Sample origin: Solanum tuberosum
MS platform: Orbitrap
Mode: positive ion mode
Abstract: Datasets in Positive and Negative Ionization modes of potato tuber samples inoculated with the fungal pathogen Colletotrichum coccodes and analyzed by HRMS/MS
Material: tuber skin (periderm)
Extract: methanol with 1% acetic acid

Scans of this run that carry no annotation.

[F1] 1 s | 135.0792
m/z | intensity
----- | -----
93.045 | 100
94.053 | 84
135.079 | 63
84.033 | 12
83.025 | 4
68.038 | 2
107.050 | 1
95.061 | 1
81.045 | 1
56.038 | 1

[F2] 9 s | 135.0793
m/z | intensity
----- | -----
93.045 | 100
94.053 | 83
135.079 | 62
84.033 | 13
83.025 | 4
68.038 | 2
95.061 | 2
107.050 | 1
81.045 | 1
56.038 | 1

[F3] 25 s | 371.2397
m/z | intensity
----- | -----
118.086 | 100
254.161 | 97
195.112 | 43
371.239 | 11
194.129 | 6
70.066 | 3
237.133 | 2
58.066 | 2
167.119 | 1
320.368 | 1
125.071 | 1
156.930 | 1
84.055 | 1
324.155 | 1
295.035 | 1

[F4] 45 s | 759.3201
m/z | intensity
----- | -----
742.292 | 100
369.136 | 20
570.207 | 17
341.139 | 16
86.061 | 15
426.153 | 10
368.114 | 7
552.203 | 5
398.164 | 5
323.093 | 5
328.748 | 5
556.133 | 4
370.162 | 4
496.986 | 4
268.010 | 4

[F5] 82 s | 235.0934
m/z | intensity
----- | -----
217.049 | 100
189.054 | 98
235.093 | 26
211.939 | 3
69.071 | 3
75.044 | 2
193.930 | 1
57.034 | 1

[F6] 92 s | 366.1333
m/z | intensity
----- | -----
315.122 | 100
343.117 | 58
297.111 | 52
325.106 | 25
331.138 | 9
203.091 | 9
279.100 | 8
84.960 | 7
111.044 | 6
185.081 | 5
129.054 | 4
82.066 | 4
101.060 | 4
120.081 | 4
195.149 | 4
91.969 | 4
338.136 | 3
235.844 | 3
113.964 | 3
207.049 | 3
56.966 | 3
190.075 | 3

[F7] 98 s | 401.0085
m/z | intensity
----- | -----
320.044 | 100
305.020 | 44
277.025 | 10
332.098 | 1

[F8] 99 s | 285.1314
m/z | intensity
----- | -----
285.130 | 100
267.112 | 40
223.086 | 13
249.101 | 4
139.102 | 3
211.088 | 3
255.147 | 3
136.099 | 2

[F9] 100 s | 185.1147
m/z | intensity
----- | -----
84.960 | 100
117.980 | 36
185.115 | 26
102.971 | 23
116.972 | 22
143.997 | 15
162.007 | 15
132.967 | 13
120.981 | 8
115.964 | 6
56.966 | 6
161.970 | 5
114.956 | 5
133.974 | 4
180.017 | 4
179.981 | 3
107.085 | 3
125.986 | 2
148.025 | 2
87.113 | 2
62.991 | 2

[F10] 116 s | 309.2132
m/z | intensity
----- | -----
309.214 | 100
59.050 | 77
184.169 | 45
126.053 | 33
251.209 | 32
206.151 | 31
117.091 | 19
127.112 | 11
57.070 | 6
251.187 | 6
57.034 | 5
101.026 | 5
185.060 | 4
65.092 | 4

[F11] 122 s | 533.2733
m/z | intensity
----- | -----
533.273 | 100
238.083 | 14
473.240 | 11
516.246 | 10
447.225 | 9
207.097 | 2
405.214 | 2
348.157 | 1
232.130 | 1
376.189 | 1
429.216 | 1
318.179 | 1
455.227 | 1
89.060 | 1
445.248 | 1
148.037 | 1
120.006 | 1
484.579 | 1
466.017 | 1
261.854 | 1
287.109 | 1
312.323 | 1

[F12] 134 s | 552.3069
m/z | intensity
----- | -----
552.307 | 100
126.079 | 19
291.113 | 16
309.180 | 11
169.097 | 8
127.087 | 8
534.294 | 7
516.285 | 7
153.065 | 7
169.933 | 6
346.038 | 6
90.081 | 6
176.976 | 6
384.408 | 5
91.055 | 5

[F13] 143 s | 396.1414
m/z | intensity
----- | -----
320.125 | 100
396.137 | 52
229.071 | 40
135.080 | 21
209.117 | 18
211.122 | 15
210.121 | 14
136.084 | 12
208.075 | 11
180.062 | 10
171.056 | 5
137.086 | 4
193.070 | 4
302.115 | 4
107.049 | 3
314.837 | 2
199.070 | 2
131.002 | 2
58.045 | 2
214.048 | 2
59.028 | 2
136.105 | 2

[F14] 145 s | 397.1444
m/z | intensity
----- | -----
321.129 | 100
397.143 | 70
230.074 | 25
229.070 | 21
320.125 | 9
135.079 | 3
214.046 | 3
183.822 | 2

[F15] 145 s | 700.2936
m/z | intensity
----- | -----
474.225 | 100
700.290 | 78
430.198 | 67
339.144 | 7
338.098 | 6
114.064 | 6

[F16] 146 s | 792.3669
m/z | intensity
----- | -----
792.365 | 100
716.351 | 97
626.317 | 18
554.299 | 12
121.050 | 12
193.071 | 12
283.103 | 11
445.234 | 6
698.342 | 6
135.065 | 6
315.092 | 5
463.243 | 5
367.199 | 4
446.249 | 3
281.008 | 3
282.097 | 3
600.750 | 3
95.942 | 3
111.048 | 3
172.786 | 3
312.895 | 3
222.074 | 3

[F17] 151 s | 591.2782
m/z | intensity
----- | -----
515.263 | 100
591.278 | 63
207.098 | 12
406.197 | 11
424.208 | 10
429.215 | 10
497.252 | 7
498.236 | 4
409.183 | 4
455.231 | 3
240.100 | 3
407.203 | 3
320.150 | 3
411.205 | 3
338.161 | 2
109.038 | 2
392.184 | 2
148.073 | 2
83.022 | 2
394.161 | 2
395.208 | 2
239.092 | 2

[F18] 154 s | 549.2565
m/z | intensity
----- | -----
473.241 | 100
549.256 | 78
456.213 | 16
455.228 | 9
364.175 | 8
429.211 | 8
438.207 | 5
382.185 | 5
356.677 | 4
288.093 | 4
178.979 | 4
92.077 | 3
278.760 | 3
80.052 | 3
87.887 | 3

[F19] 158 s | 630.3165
m/z | intensity
----- | -----
554.299 | 100
630.313 | 67
121.050 | 35
463.241 | 13
536.288 | 10
445.233 | 7
416.477 | 5
502.692 | 5
208.027 | 5
84.873 | 4

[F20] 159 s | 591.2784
m/z | intensity
----- | -----
515.262 | 100
591.278 | 59
424.210 | 10
207.098 | 8
429.214 | 8
406.197 | 7
497.250 | 6
411.204 | 4
239.091 | 3
409.187 | 3
498.238 | 3
338.159 | 3
240.100 | 2
109.037 | 2
407.207 | 2
381.190 | 2
395.206 | 2
320.149 | 2
392.188 | 2
434.222 | 1
105.115 | 1
83.022 | 1

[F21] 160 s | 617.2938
m/z | intensity
----- | -----
541.278 | 100
617.293 | 57
108.030 | 15
450.223 | 11
432.211 | 9
233.113 | 8
523.264 | 7
435.198 | 3
109.037 | 3
407.206 | 3
429.214 | 3
135.053 | 3
107.022 | 3
127.954 | 3
135.043 | 2
455.232 | 2
161.805 | 2
137.911 | 2
213.101 | 2

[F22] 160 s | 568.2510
m/z | intensity
----- | -----
568.247 | 100
492.235 | 86
448.209 | 62
415.236 | 8
258.110 | 7
330.002 | 6
357.155 | 6
69.898 | 6
81.070 | 6
123.893 | 5
66.898 | 5
63.049 | 5

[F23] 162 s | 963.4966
m/z | intensity
----- | -----
494.251 | 100
492.235 | 47
448.209 | 14
238.084 | 8
476.241 | 3
491.246 | 2
446.231 | 1
140.116 | 1
781.450 | 1
327.377 | 1
320.855 | 1
624.386 | 1
165.996 | 1

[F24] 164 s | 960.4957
m/z | intensity
----- | -----
494.250 | 100
489.235 | 79
238.083 | 14
491.246 | 5
473.240 | 4
476.238 | 4
471.223 | 3
490.236 | 3
448.206 | 2
495.253 | 2
496.253 | 2
492.233 | 2
493.241 | 2
342.170 | 1
594.475 | 1
323.968 | 1

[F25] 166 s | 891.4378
m/z | intensity
----- | -----
492.235 | 100
448.209 | 28
422.193 | 11
238.084 | 6

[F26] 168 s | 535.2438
m/z | intensity
----- | -----
474.224 | 100
430.198 | 98
491.222 | 43
489.208 | 14
412.190 | 14
473.213 | 9
321.133 | 8
339.144 | 7
474.287 | 6
292.122 | 6
91.055 | 6
384.173 | 6
430.255 | 5
443.202 | 5
120.081 | 5
331.151 | 5
383.171 | 4
316.133 | 4
137.128 | 4
310.136 | 4
435.680 | 4
240.099 | 4

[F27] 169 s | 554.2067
m/z | intensity
----- | -----
464.173 | 100
290.069 | 43
354.101 | 34
490.188 | 33
510.177 | 27
308.081 | 24
482.184 | 22
372.110 | 19
272.058 | 18
508.198 | 13
175.027 | 12
202.054 | 11
228.071 | 10
364.117 | 10
264.054 | 9
246.081 | 8
311.038 | 7
357.142 | 6
250.236 | 6
56.965 | 6
57.969 | 6

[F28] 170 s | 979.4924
m/z | intensity
----- | -----
492.235 | 100
510.245 | 80
448.209 | 49
238.084 | 11
520.209 | 2
474.225 | 2
678.695 | 2
532.118 | 2
826.461 | 2
508.219 | 2
133.139 | 1
405.486 | 1
141.903 | 1

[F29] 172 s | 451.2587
m/z | intensity
----- | -----
451.257 | 100
150.091 | 75
164.107 | 52
433.249 | 39
120.081 | 33
91.055 | 28
216.102 | 25
69.034 | 20
138.092 | 16
162.091 | 16
95.086 | 13
124.076 | 11
119.086 | 11
308.165 | 11
122.097 | 10
405.253 | 10
81.070 | 10
161.096 | 10
176.107 | 9
133.101 | 8
415.235 | 8
105.070 | 8

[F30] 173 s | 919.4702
m/z | intensity
----- | -----
492.235 | 100
450.225 | 75
448.209 | 29
238.084 | 13
684.447 | 1
425.138 | 1
309.091 | 1
717.483 | 1
313.037 | 1
432.210 | 1
131.926 | 1
65.017 | 1
85.023 | 1

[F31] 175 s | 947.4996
m/z | intensity
----- | -----
478.255 | 100
492.235 | 30
448.208 | 12
238.084 | 9
493.238 | 4
476.239 | 4
477.245 | 3
494.242 | 2
460.244 | 2
492.161 | 2
449.212 | 1
608.363 | 1
637.919 | 1

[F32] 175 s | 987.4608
m/z | intensity
----- | -----
492.235 | 100
448.209 | 35
518.214 | 20
474.225 | 15
238.084 | 5
456.213 | 3
240.100 | 3
430.198 | 2
383.172 | 1
428.219 | 1

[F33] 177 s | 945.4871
m/z | intensity
----- | -----
492.235 | 100
476.240 | 69
448.208 | 28
238.084 | 12
450.218 | 2
368.004 | 1
71.899 | 1

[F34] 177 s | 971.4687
m/z | intensity
----- | -----
476.240 | 100
518.214 | 39
492.235 | 37
493.239 | 30
474.224 | 24
448.209 | 14
238.083 | 10
449.211 | 7
240.100 | 5
456.213 | 4
430.199 | 3
428.220 | 3
383.172 | 3
502.242 | 2
458.234 | 2
268.130 | 2
501.234 | 2
442.981 | 1
221.951 | 1
696.429 | 1

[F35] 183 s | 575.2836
m/z | intensity
----- | -----
575.283 | 100
499.267 | 93
413.220 | 31
207.097 | 15
408.212 | 13
393.189 | 12
439.234 | 8
407.204 | 7
367.851 | 6
448.429 | 5
71.923 | 5
156.043 | 5
152.938 | 5
155.123 | 5
198.046 | 4

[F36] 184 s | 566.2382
m/z | intensity
----- | -----
566.235 | 100
490.221 | 86
472.208 | 18
446.194 | 11
184.074 | 8
460.208 | 6
431.200 | 5
240.097 | 5
290.979 | 5
105.913 | 5
91.962 | 5
57.035 | 4

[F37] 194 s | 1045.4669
m/z | intensity
----- | -----
550.241 | 100
474.225 | 71
430.198 | 44
412.188 | 8
339.143 | 4
321.134 | 4
240.100 | 2
91.969 | 2
365.160 | 2
116.040 | 1
88.908 | 1
221.252 | 1

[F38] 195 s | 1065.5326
m/z | intensity
----- | -----
538.277 | 100
550.240 | 95
474.225 | 94
430.198 | 66
448.211 | 23
238.084 | 9
412.188 | 8
91.963 | 7
321.133 | 7
383.171 | 6
945.018 | 6
75.919 | 5
276.885 | 5

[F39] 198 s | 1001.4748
m/z | intensity
----- | -----
550.241 | 100
474.224 | 88
430.198 | 59
412.187 | 12
550.162 | 6
383.168 | 5
321.133 | 4
647.759 | 4
538.273 | 4
77.983 | 3
98.055 | 3
114.063 | 3

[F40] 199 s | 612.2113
m/z | intensity
----- | -----
464.174 | 100
446.163 | 63
472.178 | 49
548.197 | 48
568.188 | 32
490.189 | 23
428.150 | 20
364.123 | 19
540.189 | 17
175.028 | 17
482.185 | 16
464.113 | 10
508.196 | 10
355.111 | 9
594.196 | 9
522.176 | 9
388.125 | 8
157.017 | 8
346.111 | 8
312.092 | 7
56.966 | 6
403.160 | 6

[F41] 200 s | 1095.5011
m/z | intensity
----- | -----
474.225 | 100
568.251 | 87
430.199 | 85
492.237 | 62
550.241 | 56
412.187 | 12
339.146 | 8
383.169 | 5
104.033 | 4

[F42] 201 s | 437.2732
m/z | intensity
----- | -----
209.117 | 100
210.120 | 90
135.080 | 88
136.084 | 52
378.200 | 7
252.167 | 7
107.049 | 6
419.240 | 5
109.065 | 5
75.045 | 4
420.247 | 4
91.055 | 3
121.101 | 2
124.160 | 2
196.817 | 2

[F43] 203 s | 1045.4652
m/z | intensity
----- | -----
474.225 | 100
550.241 | 97
430.198 | 66
412.188 | 9
339.143 | 7
240.099 | 3
321.133 | 3
383.170 | 3
331.154 | 2
456.213 | 2
316.130 | 1
268.130 | 1
365.159 | 1
428.219 | 1
313.143 | 1
288.136 | 1

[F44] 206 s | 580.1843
m/z | intensity
----- | -----
580.185 | 100
490.190 | 54
472.178 | 52
422.162 | 16
290.070 | 14
143.002 | 14
518.184 | 12
161.012 | 11
536.196 | 9
56.966 | 9
381.124 | 8
382.132 | 7
440.176 | 6
264.055 | 6
272.059 | 5
364.120 | 5
294.079 | 5
508.201 | 5
392.157 | 5
332.117 | 5
202.055 | 5
436.176 | 5

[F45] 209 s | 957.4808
m/z | intensity
----- | -----
462.261 | 100
212.068 | 15
273.182 | 13
461.249 | 2
518.217 | 1
203.902 | 1
460.247 | 1
350.709 | 1
474.231 | 1
175.948 | 1
566.600 | 1
382.806 | 1
148.113 | 1

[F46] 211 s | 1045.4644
m/z | intensity
----- | -----
550.241 | 100
474.226 | 37
430.199 | 22
339.034 | 4

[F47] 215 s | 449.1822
m/z | intensity
----- | -----
372.098 | 100
344.102 | 29
329.080 | 26
404.124 | 13
91.055 | 4
301.081 | 3
276.339 | 3
429.261 | 3
51.918 | 3

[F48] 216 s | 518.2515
m/z | intensity
----- | -----
474.225 | 100
456.213 | 19
383.169 | 10
428.217 | 9
172.074 | 9
430.199 | 7
365.160 | 6
490.257 | 6
268.130 | 5
240.100 | 4
318.145 | 4
410.209 | 4
360.191 | 3
316.130 | 3
226.084 | 3
347.148 | 3
263.128 | 3
262.121 | 3
316.164 | 2
249.111 | 2
388.188 | 2
184.073 | 2

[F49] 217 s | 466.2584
m/z | intensity
----- | -----
139.075 | 100
466.256 | 88
258.148 | 45
91.055 | 38
120.081 | 33
147.080 | 19
135.080 | 18
119.085 | 14
159.080 | 13
416.222 | 12
105.070 | 12
117.070 | 11
131.085 | 10
121.065 | 10
143.086 | 9
93.070 | 9
448.247 | 9
216.101 | 8
145.101 | 8
109.065 | 7
107.086 | 7
181.100 | 7

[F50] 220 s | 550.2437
m/z | intensity
----- | -----
550.241 | 100
474.227 | 76
430.198 | 67
504.205 | 18
522.217 | 13
392.153 | 10
412.190 | 7
456.216 | 6
339.145 | 6
264.056 | 5
321.133 | 5
282.067 | 4
460.217 | 4
410.163 | 4
400.193 | 3
492.205 | 3
383.170 | 3
298.111 | 3
444.217 | 3
326.108 | 3
350.145 | 3
422.168 | 3

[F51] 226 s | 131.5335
m/z | intensity
----- | -----
97.010 | 100
88.005 | 73
115.964 | 27
86.097 | 15
106.015 | 14
122.019 | 7
116.972 | 6
99.004 | 3
56.966 | 3
60.045 | 3
78.999 | 3
125.961 | 2
71.930 | 2
86.061 | 2
121.966 | 2
62.930 | 2
111.021 | 2
100.076 | 2
79.019 | 1
87.005 | 1
100.014 | 1
69.071 | 1

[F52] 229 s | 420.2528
m/z | intensity
----- | -----
420.252 | 100
91.055 | 70
120.081 | 50
402.243 | 46
119.086 | 36
145.101 | 32
107.086 | 27
93.070 | 24
264.138 | 23
133.101 | 23
200.106 | 22
109.065 | 21
95.086 | 19
105.070 | 15
135.117 | 14
226.122 | 14
358.215 | 13
117.070 | 13
258.149 | 12
384.233 | 11
121.065 | 11
121.101 | 11

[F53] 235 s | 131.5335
m/z | intensity
----- | -----
97.010 | 100
88.005 | 74
115.964 | 22
86.097 | 13
106.015 | 10
116.972 | 9
122.019 | 5
56.966 | 3
79.000 | 2
62.930 | 2
99.004 | 2
60.045 | 2
125.961 | 2
109.019 | 2
111.021 | 2
69.071 | 2
57.936 | 2
102.956 | 1
71.930 | 1
72.938 | 1
77.014 | 1
87.004 | 1

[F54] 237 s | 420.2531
m/z | intensity
----- | -----
420.257 | 100
119.086 | 65
120.081 | 57
109.065 | 52
91.055 | 48
402.241 | 41
212.068 | 37
145.101 | 35
227.180 | 22
95.086 | 22
266.154 | 22
107.086 | 21
174.091 | 20
133.101 | 19
93.070 | 19
117.070 | 19
149.096 | 19
105.070 | 18
121.065 | 18
135.081 | 16
121.101 | 13
173.096 | 11

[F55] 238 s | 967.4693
m/z | intensity
----- | -----
488.240 | 100
458.230 | 19
502.221 | 11
379.175 | 7
459.231 | 5
470.229 | 5
487.227 | 4
486.223 | 3
503.224 | 3
766.832 | 3
513.901 | 3
367.173 | 3
285.339 | 3
597.444 | 3
134.075 | 2
138.963 | 2

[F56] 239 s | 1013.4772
m/z | intensity
----- | -----
534.245 | 100
458.229 | 36
414.203 | 21
345.167 | 7
212.068 | 4
91.962 | 3
440.217 | 2
323.149 | 2
372.189 | 2
92.053 | 2
352.855 | 2
952.472 | 2
84.864 | 1

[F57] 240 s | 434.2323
m/z | intensity
----- | -----
416.221 | 100
95.013 | 71
434.230 | 66
145.101 | 65
292.169 | 60
120.081 | 45
91.055 | 32
173.096 | 27
105.070 | 18
119.086 | 17
266.154 | 12
174.091 | 11
121.101 | 11
398.211 | 11
121.065 | 11
133.101 | 10
172.076 | 9
117.070 | 8
195.117 | 8
93.070 | 8
190.086 | 7
200.107 | 7

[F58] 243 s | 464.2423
m/z | intensity
----- | -----
120.081 | 100
145.101 | 89
464.237 | 84
119.086 | 75
446.231 | 67
292.169 | 63
91.055 | 60
266.153 | 56
174.091 | 48
173.096 | 37
133.101 | 37
428.222 | 36
402.240 | 28
135.081 | 24
121.065 | 20
105.070 | 18
117.070 | 16
434.232 | 15
127.039 | 15
93.070 | 15
175.099 | 14
390.243 | 14

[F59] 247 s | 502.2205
m/z | intensity
----- | -----
458.229 | 100
502.217 | 78
367.176 | 16
240.098 | 5
428.220 | 5
440.217 | 3
349.164 | 3
351.181 | 3
350.171 | 3
352.151 | 2
161.934 | 2
426.213 | 2
472.677 | 2

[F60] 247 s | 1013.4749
m/z | intensity
----- | -----
534.246 | 100
458.230 | 88
414.204 | 51
316.167 | 5
323.150 | 5
372.191 | 4
330.146 | 3
414.261 | 2
367.172 | 2
550.224 | 2
224.103 | 2
172.074 | 2
784.167 | 2
308.126 | 1
582.496 | 1
225.907 | 1
184.075 | 1

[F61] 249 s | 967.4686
m/z | intensity
----- | -----
486.224 | 100
504.234 | 42
488.238 | 33
460.245 | 33
458.228 | 20
442.234 | 18
470.227 | 8
502.220 | 8
459.233 | 6
503.222 | 5
316.166 | 5
91.962 | 4
372.192 | 4
416.220 | 4
487.228 | 4
247.034 | 3
172.073 | 3
428.221 | 3
448.957 | 3
183.139 | 3
773.367 | 3
156.054 | 3

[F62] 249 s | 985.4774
m/z | intensity
----- | -----
504.234 | 100
460.245 | 87
502.217 | 11
442.238 | 8
458.231 | 8
503.221 | 6
410.783 | 6
372.194 | 6
888.327 | 5
565.897 | 5
136.874 | 4
152.965 | 4

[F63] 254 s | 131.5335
m/z | intensity
----- | -----
97.010 | 100
88.005 | 74
115.964 | 21
106.015 | 11
86.097 | 10
116.972 | 9
111.020 | 3
122.020 | 3
56.966 | 3
62.930 | 2
78.999 | 2
60.045 | 2
57.936 | 2
99.004 | 2
121.966 | 2
100.015 | 2
125.961 | 2
86.061 | 1
69.071 | 1
